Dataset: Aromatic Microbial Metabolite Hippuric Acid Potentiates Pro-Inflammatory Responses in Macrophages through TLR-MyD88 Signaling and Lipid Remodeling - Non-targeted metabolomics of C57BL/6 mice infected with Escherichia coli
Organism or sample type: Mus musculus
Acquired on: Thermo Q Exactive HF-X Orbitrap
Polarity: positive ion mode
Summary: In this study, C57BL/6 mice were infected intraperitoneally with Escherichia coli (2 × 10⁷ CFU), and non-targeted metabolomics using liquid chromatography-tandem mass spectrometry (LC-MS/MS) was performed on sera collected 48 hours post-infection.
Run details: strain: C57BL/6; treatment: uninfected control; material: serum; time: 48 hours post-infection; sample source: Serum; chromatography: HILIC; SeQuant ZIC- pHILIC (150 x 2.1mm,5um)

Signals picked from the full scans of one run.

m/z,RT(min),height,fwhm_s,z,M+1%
212.108,6.69,2.3e5,18,-,-
91.040,6.69,2.2e5,20,-,-
151.097,6.71,5.4e6,114,-,-
102.055,6.71,2.5e6,19,-,-
155.069,6.71,2.2e6,17,-,-
151.058,6.71,1.7e6,17,-,-
244.118,6.71,4.5e5,27,-,-
58.065,6.71,3.7e5,10,-,-
139.051,6.73,3.9e6,7,-,-
109.064,6.73,2.3e6,17,-,-
87.027,6.73,1.1e6,17,-,-
361.147,6.73,1.1e6,18,1,15
151.056,6.73,7.7e5,16,-,-
150.074,6.73,7.0e5,17,-,-
150.044,6.75,6.5e5,12,-,-
150.073,6.75,6.5e5,18,-,-
156.076,6.75,5.6e5,12,-,-
157.072,6.75,3.6e5,19,-,-
371.149,6.75,3.0e5,12,-,-
158.068,6.77,2.0e6,19,-,-
135.028,6.77,1.4e6,19,-,-
315.159,6.77,1.3e6,58,-,-
150.065,6.77,4.5e5,9,-,-
117.091,6.77,4.2e5,59,-,-
228.036,6.77,3.0e5,15,-,-
367.160,6.77,2.9e5,11,-,-
150.069,6.79,4.1e5,5,-,-
212.113,6.79,3.4e5,28,-,-
333.169,6.79,3.2e5,16,-,-
140.045,6.79,2.7e5,16,-,-
222.098,6.80,7.1e5,36,-,-
140.054,6.80,2.6e5,20,-,-
152.065,6.80,2.5e5,6,-,-
153.091,6.82,2.4e5,52,-,-
234.077,6.84,2.8e6,99,-,-
173.092,6.84,1.3e6,24,-,-
199.170,6.84,6.0e5,71,-,-
105.068,6.84,6.0e5,16,-,-
235.137,6.84,2.5e5,65,-,-
262.144,6.84,2.3e5,33,-,-
188.129,6.86,1.5e6,15,1,13
119.016,6.86,1.1e6,19,-,-
109.101,6.86,8.5e5,97,-,-
136.043,6.86,6.1e5,23,-,-
280.264,6.86,3.3e5,24,-,-
151.065,6.86,2.6e5,9,-,-
239.139,6.88,6.1e6,98,-,-
146.060,6.88,2.3e6,5,-,-
487.179,6.88,1.4e6,10,1,23
186.077,6.88,5.7e5,33,-,-
98.984,6.88,5.3e5,25,-,-
88.040,6.88,2.6e5,9,-,-
175.072,6.90,2.8e6,12,-,-
58.065,6.90,1.5e6,12,-,-
455.181,6.90,1.3e6,11,1,15
158.045,6.90,9.7e5,11,-,-
301.151,6.90,6.2e5,8,-,-
266.075,6.90,5.4e5,8,-,-
310.154,6.90,4.3e5,14,-,-
172.037,6.90,3.5e5,16,-,-
232.118,6.90,2.7e5,11,-,-
261.145,6.92,4.1e6,8,1,12
155.011,6.92,1.0e6,18,-,-
338.342,6.92,5.4e5,74,-,-
113.048,6.92,2.8e5,14,-,-
119.086,6.92,2.7e5,6,-,-
367.150,6.92,2.3e5,7,-,-
59.061,6.94,2.9e6,53,-,-
348.067,6.94,3.4e5,12,-,-
128.107,6.94,2.5e5,39,-,-
141.114,6.95,5.4e6,13,-,-
204.135,6.95,1.3e6,17,-,-
126.055,6.95,5.9e5,39,-,-
207.102,6.95,5.3e5,7,-,-
117.057,6.95,4.8e5,4,-,-
448.183,6.95,2.5e5,12,-,-
190.108,6.97,5.3e6,8,-,-
212.090,6.97,1.8e6,8,-,-
212.090,6.97,1.7e6,41,-,-
204.087,6.97,1.5e6,42,-,-
205.093,6.97,1.4e6,16,-,-
267.059,6.97,8.3e5,12,-,-
143.073,6.97,7.1e5,7,-,-
104.079,6.97,4.4e5,9,-,-
205.073,6.97,3.5e5,12,-,-
115.054,6.97,3.3e5,4,-,-
245.161,6.97,3.3e5,20,-,-
188.049,6.97,3.0e5,9,-,-
443.229,6.97,2.3e5,9,-,-
189.124,6.97,2.3e5,21,-,-
245.077,6.99,2.6e6,12,1,10
188.066,6.99,1.3e6,8,-,-
207.103,6.99,9.7e5,17,-,-
205.090,6.99,7.0e5,15,-,-
188.064,6.99,6.5e5,7,-,-
212.121,6.99,4.9e5,19,-,-
205.087,6.99,4.9e5,29,-,-
104.076,6.99,3.8e5,18,-,-
304.176,6.99,3.3e5,9,-,-
91.054,7.01,1.9e6,94,-,-
213.095,7.01,1.3e6,43,-,-
209.056,7.01,7.6e5,12,-,-
189.068,7.01,7.6e5,13,-,-
205.089,7.01,4.8e5,17,-,-
497.134,7.01,3.9e5,12,-,-
188.062,7.01,3.8e5,18,-,-
174.160,7.01,3.6e5,17,-,-
177.087,7.01,2.8e5,11,-,-
113.060,7.01,2.7e5,26,-,-
179.045,7.01,2.6e5,12,-,-
215.140,7.01,2.4e5,6,-,-
426.188,7.01,2.3e5,11,-,-
51.274,7.03,2.4e6,15,-,-
416.185,7.03,2.3e6,15,1,22
53.023,7.03,1.6e6,136,-,-
243.053,7.03,1.3e6,18,-,-
160.076,7.03,7.2e5,15,-,-
300.108,7.03,5.0e5,8,-,-
155.045,7.03,4.2e5,13,-,-
51.524,7.03,3.0e5,17,-,-
123.117,7.03,2.9e5,41,-,-
449.167,7.03,2.5e5,6,-,-
211.170,7.03,2.4e5,22,-,-
130.087,7.05,3.9e6,6,-,-
51.274,7.05,1.9e6,16,-,-
206.095,7.05,1.7e6,15,-,-
317.111,7.05,3.5e5,6,-,-
257.150,7.05,3.1e5,19,-,-
129.091,7.05,3.0e5,19,-,-
231.171,7.05,2.4e5,16,-,-
118.065,7.07,6.3e6,9,1,8
170.060,7.07,2.8e6,15,1,14
72.081,7.07,2.2e6,4,-,-
143.073,7.07,1.2e6,10,1,15
142.065,7.07,8.6e5,11,-,-
111.117,7.07,5.6e5,92,-,-
214.102,7.07,3.9e5,65,-,-
182.049,7.07,3.6e5,9,-,-
100.040,7.07,3.3e5,7,-,-
212.081,7.07,2.4e5,8,-,-
81.070,7.07,2.4e5,43,-,-
144.081,7.09,6.3e6,10,1,10
132.081,7.09,5.4e6,15,-,-
130.065,7.09,1.4e6,13,1,13
147.064,7.09,1.1e6,16,-,-
249.061,7.09,8.6e5,19,-,-
117.057,7.09,8.0e5,8,-,-
160.095,7.09,5.6e5,16,-,-
74.024,7.09,5.3e5,15,-,-
205.107,7.09,5.2e5,15,-,-
212.105,7.09,4.4e5,36,-,-
125.108,7.09,3.1e5,19,-,-
235.093,7.09,3.0e5,9,-,-
205.081,7.09,2.9e5,15,-,-
81.045,7.09,2.6e5,10,-,-
152.057,7.09,2.4e5,12,-,-
157.123,7.09,2.4e5,33,-,-
51.525,7.09,2.3e5,17,-,-
127.050,7.10,3.0e6,9,1,6
308.161,7.10,8.0e5,20,-,-
205.074,7.10,6.2e5,9,-,-
188.050,7.10,5.1e5,9,-,-
244.130,7.10,2.8e5,10,-,-
52.137,7.10,2.3e5,15,-,-
214.100,7.12,1.6e6,148,1,15
213.093,7.12,6.0e5,36,-,-
431.170,7.12,5.6e5,13,1,31
212.071,7.12,5.4e5,11,-,-
217.155,7.12,3.5e5,12,-,-
205.119,7.12,3.3e5,9,-,-
238.075,7.12,3.1e5,12,-,-
122.096,7.12,2.7e5,7,-,-
205.115,7.12,2.4e5,9,-,-
207.098,7.12,2.3e5,15,-,-
141.114,7.14,4.8e6,34,-,-
212.101,7.14,1.6e6,47,-,-
176.129,7.14,1.2e6,13,-,-
196.097,7.14,5.1e5,12,-,-
283.075,7.14,4.0e5,12,-,-
212.120,7.18,5.3e5,9,-,-
122.084,7.18,3.3e5,6,-,-
212.078,7.18,2.7e5,60,-,-
125.096,7.18,2.6e5,69,-,-
215.095,7.20,6.9e5,72,-,-
162.076,7.20,4.6e5,12,-,-
126.066,7.20,3.1e5,18,-,-
258.109,7.20,2.3e5,8,-,-
118.097,7.22,6.0e5,13,-,-
118.092,7.22,4.9e5,12,-,-
198.124,7.22,3.9e5,13,-,-
322.176,7.22,3.5e5,9,-,-
153.076,7.22,3.0e5,10,-,-
212.082,7.22,2.6e5,13,-,-
96.081,7.22,2.5e5,17,-,-
195.123,7.24,3.8e6,10,-,-
84.081,7.24,2.8e6,12,1,6
188.103,7.24,4.3e5,13,-,-
289.140,7.24,3.7e5,11,-,-
55.055,7.24,3.5e5,9,-,-
170.103,7.24,2.9e5,6,-,-
